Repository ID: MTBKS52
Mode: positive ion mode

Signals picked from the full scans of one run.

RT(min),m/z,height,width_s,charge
12.47,306.914,4.1e0,5,-
12.48,149.023,2.0e1,6,-
12.49,600.474,3.0e0,4,-
12.49,110.962,2.1e0,4,-
12.50,130.013,5.1e0,4,-
12.50,171.994,4.1e0,5,-
12.51,149.964,6.1e0,5,-
12.51,102.040,5.1e0,5,-
12.52,149.029,2.0e1,7,-
12.52,165.982,1.8e1,6,-
12.52,113.519,5.1e0,4,-
12.52,110.973,4.1e0,5,-
12.52,715.182,5.9e0,4,-
12.53,100.013,1.5e1,5,-
12.53,128.955,1.3e1,5,-
12.54,102.033,7.8e0,3,-
12.54,125.964,7.1e0,4,-
12.55,165.991,1.5e1,6,-
12.55,284.917,1.2e1,3,-
12.55,301.147,7.1e0,9,-
12.55,127.968,5.1e0,3,-
12.55,159.959,5.1e0,4,-
12.56,138.979,1.0e1,5,-
12.57,141.990,2.3e1,7,-
12.57,241.892,2.2e1,9,-
12.58,117.962,1.1e1,4,-
12.58,146.960,4.1e0,4,-
12.58,109.514,3.0e0,5,-
12.59,468.396,1.3e1,3,-
12.59,102.512,4.1e0,8,-
12.59,139.024,3.0e0,5,-
12.60,101.510,9.1e0,6,-
12.60,360.847,2.0e0,4,-
12.61,261.895,3.0e0,5,-
12.61,529.237,2.0e0,4,-
12.62,184.991,3.9e1,23,-
12.63,473.362,1.8e1,4,-
12.63,108.967,5.1e0,5,-
12.63,403.824,2.0e0,4,-
12.64,112.965,8.1e0,5,-
